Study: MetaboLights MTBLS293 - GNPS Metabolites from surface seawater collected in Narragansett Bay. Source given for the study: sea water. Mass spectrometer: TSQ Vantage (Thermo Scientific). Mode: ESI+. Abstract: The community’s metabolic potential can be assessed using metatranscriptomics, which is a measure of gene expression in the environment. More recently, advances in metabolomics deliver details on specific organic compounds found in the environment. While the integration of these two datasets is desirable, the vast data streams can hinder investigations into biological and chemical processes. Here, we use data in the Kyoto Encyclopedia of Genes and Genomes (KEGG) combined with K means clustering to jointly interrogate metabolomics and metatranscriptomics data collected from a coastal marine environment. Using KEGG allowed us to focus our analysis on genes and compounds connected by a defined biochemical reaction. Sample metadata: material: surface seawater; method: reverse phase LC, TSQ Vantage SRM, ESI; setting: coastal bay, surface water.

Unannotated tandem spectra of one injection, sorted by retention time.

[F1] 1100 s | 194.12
MZ	rel_int (%)
57.914	8
135.015	34
148.081	3
149.827	2
151.985	9
152.925	100
166.089	4
170.898	3
173.022	11
176.119	3
177.193	5
182.040	3

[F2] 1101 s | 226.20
MZ	rel_int (%)
82.007	2
83.061	3
83.913	7
98.021	3
99.959	100
100.977	63
126.061	12
127.049	4
137.838	2
143.119	9
144.135	14
152.030	6
155.161	2
162.181	5
170.098	8
184.926	11
208.219	17
211.069	9

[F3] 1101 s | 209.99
MZ	rel_int (%)
81.050	3
94.949	10
99.940	5
111.897	8
125.155	14
127.024	100
150.050	16
154.167	2
159.056	15
163.197	5
165.206	4
167.155	7
168.884	73
181.127	7
188.114	10
189.957	3
191.106	29
192.203	35
193.047	60
193.839	19

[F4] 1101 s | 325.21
MZ	rel_int (%)
213.216	5
268.142	26
269.152	100
275.082	4
289.210	3
307.109	18

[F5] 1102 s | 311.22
MZ	rel_int (%)
135.947	11
137.044	3
149.125	6
160.911	4
175.174	5
192.863	5
198.239	5
200.957	100
205.086	5
209.196	7
225.044	19
233.191	25
235.039	4
238.905	5
252.900	6
264.903	11
269.040	4
269.769	5
275.176	41
279.098	17
293.218	58
294.340	6

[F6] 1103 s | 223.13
MZ	rel_int (%)
71.989	3
109.001	3
139.180	3
162.061	3
163.053	15
165.147	3
177.050	100
178.117	5
179.921	6
182.038	13
187.167	2
195.122	10
200.107	10
202.161	5
205.003	59
207.039	4

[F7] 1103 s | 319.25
MZ	rel_int (%)
140.954	3
163.080	7
172.997	13
189.163	6
197.058	4
216.951	4
220.779	4
225.176	8
226.992	6
241.124	7
251.295	19
255.266	5
259.013	25
263.205	4
265.284	5
269.230	7
277.062	19
283.253	69
287.083	4
291.203	3
301.074	100
305.106	6

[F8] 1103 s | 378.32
MZ	rel_int (%)
145.110	31
160.975	9
207.054	6
215.110	15
217.184	6
225.062	7
226.201	5
229.168	7
235.153	6
251.282	14
279.145	5
288.261	21
289.044	41
297.173	41
304.315	5
315.214	36
319.175	12
340.261	19
341.757	6
358.666	5
360.075	72
361.075	100

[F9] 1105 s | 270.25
MZ	rel_int (%)
82.913	5
159.996	5
181.788	8
208.130	13
210.995	7
212.121	34
214.128	10
216.036	5
223.083	7
225.040	100
225.982	53
229.197	10
230.247	5
234.066	8
238.185	8
241.069	17
242.035	14
242.995	7
252.006	95
253.163	5
255.130	6
261.156	17

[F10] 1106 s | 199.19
MZ	rel_int (%)
80.898	5
82.933	15
83.948	9
85.923	4
94.082	7
96.059	5
97.014	7
97.976	7
99.056	4
108.043	7
110.947	12
112.143	6
121.089	7
122.077	8
126.159	6
129.142	4
149.040	21
157.002	8
157.927	100
163.197	23
167.083	9
181.006	68

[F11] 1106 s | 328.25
MZ	rel_int (%)
265.171	11
283.038	100
286.168	2

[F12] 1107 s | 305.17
MZ	rel_int (%)
110.121	7
125.010	7
159.066	11
199.120	15
213.262	33
217.132	11
223.963	20
227.023	52
244.977	16
255.180	13
259.136	12
260.092	12
261.176	7
263.981	22
264.837	10
267.147	27
268.973	18
276.006	11
276.693	15
286.034	9
287.199	100
289.226	7

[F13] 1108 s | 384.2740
MZ	rel_int (%)
203.134	8
219.126	12
220.083	7
233.241	11
237.214	9
241.162	7
251.198	25
273.124	7
290.691	13
299.317	49
317.095	100
325.182	14
331.192	53
335.167	9
338.179	15
339.232	13
349.188	72
352.258	15
364.435	7
366.055	23
366.667	11
367.173	16

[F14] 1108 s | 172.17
MZ	rel_int (%)
59.971	3
74.021	3
88.001	2
88.989	14
89.879	6
116.008	40
125.978	6
130.076	100
130.932	5
144.074	4
155.071	10

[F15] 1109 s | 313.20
MZ	rel_int (%)
148.898	20
185.070	14
205.025	29
206.947	75
227.250	8
232.090	10
245.088	9
249.170	16
252.728	9
253.307	15
259.145	23
263.188	16
267.169	52
268.819	11
271.261	38
271.977	33
276.987	24
281.110	67
294.997	100
296.173	19
297.284	9
304.738	12

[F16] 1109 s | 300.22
MZ	rel_int (%)
143.004	8
147.097	8
165.966	9
186.057	16
201.196	9
205.046	11
229.123	16
230.038	8
237.166	14
239.236	10
240.293	13
241.151	14
243.087	8
255.089	17
259.069	77
263.274	12
265.298	10
268.034	8
270.317	8
282.176	100
283.184	80
284.338	12

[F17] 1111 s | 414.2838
MZ	rel_int (%)
207.178	14
301.107	3
301.956	4
312.930	100
366.221	3
368.949	19
390.751	3
397.212	2
404.968	5

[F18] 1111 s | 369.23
MZ	rel_int (%)
207.038	3
258.964	2
277.040	3
312.974	100
327.129	14
328.008	3
333.117	3
351.087	16
352.111	8

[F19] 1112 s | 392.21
MZ	rel_int (%)
148.902	100
149.958	45
166.939	16
168.077	9
260.232	7
261.147	9
261.814	5
279.132	3
279.928	30
347.735	3
351.038	3
360.353	4
375.053	2
377.298	2
382.235	3

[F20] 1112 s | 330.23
MZ	rel_int (%)
128.994	11
177.029	14
202.103	17
226.966	8
230.139	5
269.947	10
274.062	31
283.972	5
284.703	6
294.228	30
302.956	5
312.254	68
313.209	100
321.328	17

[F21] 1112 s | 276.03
MZ	rel_int (%)
131.028	7
144.050	7
147.136	5
159.113	13
162.177	11
170.000	2
173.116	11
200.868	5
215.085	32
216.039	45
217.153	12
229.204	9
230.899	16
232.201	3
233.197	8
233.847	29
234.999	100
246.124	7
247.194	5
257.112	17
258.093	83
258.915	11

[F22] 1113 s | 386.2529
MZ	rel_int (%)
312.943	10
314.015	45
341.051	3
369.140	7
369.979	100

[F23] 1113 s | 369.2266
MZ	rel_int (%)
175.120	2
181.802	9
208.200	12
254.939	2
259.213	7
269.852	13
283.112	5
295.237	4
296.181	5
312.833	10
314.107	100
320.039	3
320.899	5
323.387	7
324.941	3
328.048	18
328.951	16
333.251	5
334.119	6
334.937	7
342.301	7
353.308	9

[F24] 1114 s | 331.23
MZ	rel_int (%)
139.092	7
171.201	4
187.141	7
190.932	7
216.942	7
219.204	9
221.164	5
229.131	13
230.930	6
235.112	7
243.025	7
245.240	7
253.061	13
257.079	13
263.129	13
271.134	34
275.298	5
281.124	44
285.115	5
295.101	16
299.159	100
313.146	67

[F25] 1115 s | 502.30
MZ	rel_int (%)
231.143	19
287.192	4
289.138	15
296.041	4
305.180	6
323.254	77
345.113	4
356.956	6
377.319	8
422.069	6
425.653	19
440.955	4
444.143	7
444.877	4
455.950	6
464.075	5
466.226	16
466.978	100
474.241	6
483.559	9
484.371	49
485.167	11

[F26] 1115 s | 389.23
MZ	rel_int (%)
167.071	18
206.921	14
219.219	20
220.963	7
228.900	17
251.234	8
269.007	8
272.128	16
273.324	7
285.225	13
291.267	100
307.196	7
319.194	90
326.213	6
335.210	15
346.411	10
352.930	49
357.368	50
360.832	11
371.159	83
372.161	10
372.734	21

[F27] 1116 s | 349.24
MZ	rel_int (%)
123.111	6
148.994	14
195.199	10
207.205	8
221.139	6
239.114	5
243.181	4
259.081	6
261.977	4
263.192	36
279.208	13
281.115	48
290.223	10
299.240	93
303.137	4
307.088	7
313.136	50
317.148	30
322.071	9
331.318	100
333.139	5
339.709	5

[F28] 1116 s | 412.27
MZ	rel_int (%)
169.117	10
173.208	24
201.016	30
220.164	12
238.989	24
245.159	16
251.227	11
253.256	20
281.176	49
285.250	16
299.013	44
313.103	16
317.363	26
326.120	11
331.156	23
349.035	11
352.404	18
369.920	11
376.990	100
393.813	54
394.344	23
395.025	32

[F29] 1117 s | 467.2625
MZ	rel_int (%)
145.067	20
157.028	15
159.100	9
171.176	25
185.145	15
189.202	16
195.118	9
197.167	17
203.236	11
211.171	17
213.048	69
231.108	17
255.119	11
267.273	13
303.219	11
305.211	100
321.102	10
339.312	9
413.309	11
431.095	34
448.375	13
449.150	55

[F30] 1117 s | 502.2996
MZ	rel_int (%)
270.070	9
279.033	4
306.311	6
324.008	23
359.059	4
379.231	7
385.043	2
404.372	2
446.081	4
456.372	3
459.266	7
460.790	4
462.121	3
467.126	15
468.227	100
484.863	24
485.837	27
486.352	5

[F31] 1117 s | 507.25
MZ	rel_int (%)
172.974	3
186.004	6
203.005	100
258.957	33
327.301	3
345.093	26
346.251	8
366.715	10
392.823	9
409.110	5
426.197	7
435.318	8
438.859	7
446.896	8
449.317	6
460.907	8
465.792	9
479.113	7
489.155	66

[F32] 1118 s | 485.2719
MZ	rel_int (%)
199.129	7
203.112	6
213.235	40
237.287	5
289.027	5
323.223	47
338.759	11
347.159	19
368.978	15
371.165	11
375.230	8
405.171	36
423.204	6
426.782	13
438.932	13
443.048	18
453.141	18
456.918	10
466.724	17
467.244	74
467.878	100
468.419	63

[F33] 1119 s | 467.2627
MZ	rel_int (%)
145.113	10
147.143	11
157.001	17
169.164	11
171.110	16
181.056	12
183.103	11
185.184	10
187.237	10
211.074	14
213.098	51
215.203	12
225.195	12
231.096	24
270.984	10
297.265	11
305.149	100
306.301	30
321.256	14
347.222	10
375.204	11
449.212	30

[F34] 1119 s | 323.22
MZ	rel_int (%)
112.956	2
118.848	3
129.048	3
133.052	23
135.107	6
145.121	5
146.998	21
159.064	6
173.113	3
189.088	14
203.257	18
213.168	59
231.069	100
241.092	2
242.149	3
249.177	8
263.051	5
269.232	4
287.049	4
287.690	2
295.746	2
305.344	67

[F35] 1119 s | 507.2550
MZ	rel_int (%)
184.944	12
202.915	81
204.130	10
214.820	36
259.137	15
263.064	100
265.249	16
287.083	5
292.303	10
345.872	32
348.750	4
387.926	29
389.074	32
416.198	12
420.114	11
426.119	25
434.283	16
447.424	35
463.112	39
467.279	7
472.034	25
489.959	59

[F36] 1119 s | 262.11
MZ	rel_int (%)
94.983	5
107.085	8
121.134	8
130.846	19
138.114	5
146.963	100
158.891	29
163.034	6
171.084	8
181.058	34
200.912	9
203.008	11
215.888	6
218.845	5
220.104	5
220.862	12
228.062	6
231.058	9
243.981	6
244.849	7
249.178	9
253.065	13

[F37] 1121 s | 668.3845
MZ	rel_int (%)
247.058	4
327.015	96
370.885	4
385.215	4
471.278	100
488.930	11
538.846	18
604.195	6
612.833	6
632.088	32
633.118	45
640.341	10
649.781	4
650.568	23
651.366	29

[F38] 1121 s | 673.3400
MZ	rel_int (%)
365.138	2
421.236	2
511.272	100
512.279	12

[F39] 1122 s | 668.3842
MZ	rel_int (%)
309.285	27
310.150	51
327.120	46
385.207	51
417.438	36
419.349	38
471.120	13
472.232	77
473.923	29
522.445	12
550.495	23
553.059	26
573.451	64
601.139	44
611.338	36
623.542	16
631.172	16
633.159	37
634.309	37
638.392	32
651.156	18
651.976	100

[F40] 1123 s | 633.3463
MZ	rel_int (%)
199.092	8
212.757	7
215.095	11
257.171	8
271.231	8
287.279	10
307.092	8
309.168	22
319.191	7
343.336	15
361.208	10
375.328	29
393.254	9
399.296	10
405.314	8
417.227	42
435.324	56
453.185	100
471.411	19
570.931	9
586.728	10
615.084	21

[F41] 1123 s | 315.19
MZ	rel_int (%)
130.971	6
143.051	6
146.980	9
161.110	8
167.134	13
183.229	5
185.063	19
187.221	8
199.222	7
201.109	16
207.170	33
210.961	7
227.178	9
241.149	29
243.144	5
249.119	15
251.024	27
261.170	5
269.196	9
273.061	15
279.147	31
297.136	100

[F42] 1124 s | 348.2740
MZ	rel_int (%)
135.922	7
155.116	4
204.197	3
224.206	4
229.985	14
262.208	2
274.309	5
276.288	5
280.177	4
289.165	11
303.167	4
307.079	7
313.033	7
327.136	9
330.182	16
331.134	100

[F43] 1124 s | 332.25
MZ	rel_int (%)
204.013	2
290.193	2
296.289	100
314.117	77
315.145	14

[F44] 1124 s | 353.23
MZ	rel_int (%)
148.863	22
198.958	7
216.953	3
219.074	15
233.112	3
237.119	6
246.722	11
270.899	8
297.203	5
299.081	11
307.246	23
308.200	7
310.866	5
316.955	19
325.975	15
329.281	9
335.281	100
335.981	11

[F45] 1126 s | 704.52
MZ	rel_int (%)
219.068	9
232.936	33
247.059	5
303.310	15
306.946	13
334.968	15
352.876	10
380.033	12
419.120	5
495.061	16
520.112	8
524.186	15
585.677	17
611.375	8
629.354	30
650.391	13
658.450	20
668.697	20
669.454	7
671.520	12
686.094	20
687.177	100

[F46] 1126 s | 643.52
MZ	rel_int (%)
221.035	4
246.286	9
287.242	15
448.779	8
463.031	8
501.214	3
518.816	9
535.046	5
567.203	10
571.534	5
583.611	13
589.357	5
598.951	5
605.114	6
607.000	21
607.613	5
614.207	3
625.390	100

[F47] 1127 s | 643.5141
MZ	rel_int (%)
288.917	14
342.206	5
345.297	3
357.102	13
363.017	12
413.281	9
442.288	5
492.133	4
500.859	4
505.145	8
540.915	23
572.609	16
584.309	10
586.947	9
590.484	13
608.530	19
626.345	100
627.313	12
635.493	15

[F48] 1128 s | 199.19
MZ	rel_int (%)
69.919	4
72.908	5
81.025	8
82.024	9
82.969	11
84.067	4
96.958	12
97.919	6
99.011	3
99.930	5
106.983	4
108.073	8
111.044	4
115.005	5
122.008	6
128.904	6
139.098	5
143.075	4
155.194	5
156.887	5
157.896	100
180.990	33

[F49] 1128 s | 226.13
MZ	rel_int (%)
99.918	100
100.904	20
128.068	3
138.000	4
143.164	3
151.937	8
154.025	3
165.946	12
167.040	7
169.979	4
180.862	3
182.062	3
183.972	7
184.806	42
190.142	5
190.950	3
193.992	7
198.200	8
207.951	9
209.175	2
211.086	8
214.257	4

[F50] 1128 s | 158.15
MZ	rel_int (%)
56.971	5
101.947	100
106.887	13
116.033	9
116.883	36
130.010	2
140.064	4

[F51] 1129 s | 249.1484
MZ	rel_int (%)
134.860	3
147.073	4
161.139	4
169.122	4
171.190	3
174.885	4
179.053	2
185.109	3
188.990	5
193.205	11
195.050	21
201.095	2
203.080	8
205.148	10
207.157	2
213.032	63
231.009	100

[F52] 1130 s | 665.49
MZ	rel_int (%)
333.387	8
432.282	6
463.197	29
463.710	4
465.511	49
479.387	12
503.069	7
509.287	54
536.927	6
549.614	6
553.470	100
554.270	11
571.174	9
583.809	11
597.082	4
604.768	8
608.436	10
618.470	4
619.203	6
630.285	13
638.360	4
648.672	6

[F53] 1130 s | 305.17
MZ	rel_int (%)
151.117	9
159.087	12
171.053	9
175.185	8
179.226	6
185.226	14
187.153	5
199.167	23
201.050	5
203.171	18
207.218	5
212.181	5
213.167	5
221.075	12
227.038	45
231.005	15
242.999	8
245.144	59
249.099	36
263.028	8
269.146	11
287.107	100

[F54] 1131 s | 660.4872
MZ	rel_int (%)
216.777	8
232.956	5
269.280	4
291.164	4
292.204	6
347.882	6
349.029	8
353.242	8
365.035	5
393.171	9
411.450	9
413.907	10
469.169	15
494.289	7
525.463	3
592.497	9
602.942	4
624.330	22
625.000	9
641.924	27
643.014	100
643.596	6

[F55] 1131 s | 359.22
MZ	rel_int (%)
108.978	18
135.114	3
142.854	2
157.128	3
179.033	8
188.970	18
197.132	3
230.097	3
251.102	3
252.923	3
285.295	3
317.138	2
318.014	3
323.290	9
323.994	3
341.235	100
350.301	3

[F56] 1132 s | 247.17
MZ	rel_int (%)
90.994	2
105.007	3
114.990	3
119.023	5
129.061	6
130.994	6
133.130	10
141.095	5
145.023	26
147.121	5
155.163	3
158.985	6
173.162	4
177.036	3
183.111	8
185.135	8
187.103	15
191.067	5
201.096	32
205.077	4
211.053	100
229.063	82

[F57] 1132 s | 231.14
MZ	rel_int (%)
116.973	5
129.006	2
130.989	4
145.166	4
147.165	2
148.916	8
159.042	5
169.099	5
171.092	17
173.102	3
175.068	3
185.101	24
189.008	6
190.074	10
195.047	23
203.173	16
213.118	100
213.926	6

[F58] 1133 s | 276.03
MZ	rel_int (%)
118.874	3
123.033	3
133.086	3
181.969	2
211.257	4
215.060	24
216.952	4
219.083	3
223.285	6
234.907	100
239.877	3
243.224	32
243.826	7
247.256	3
248.050	15
254.885	10
255.898	10
257.163	12
258.230	5
259.192	22

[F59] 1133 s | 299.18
MZ	rel_int (%)
97.016	8
119.023	17
183.144	13
184.970	11
187.242	7
198.856	11
210.852	9
213.084	14
225.183	20
232.139	8
239.101	20
241.158	16
248.310	7
253.131	44
258.100	19
263.246	51
267.125	18
271.104	9
278.810	27
280.181	12
281.266	100
289.834	14

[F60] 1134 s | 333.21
MZ	rel_int (%)
175.067	5
181.049	3
184.990	11
186.965	10
206.011	3
209.197	2
218.944	2
221.073	11
231.150	8
257.173	7
261.973	6
269.166	3
271.202	4
273.164	5
275.111	4
279.340	27
284.246	8
287.248	22
297.102	42
305.945	4
315.228	100
324.253	4
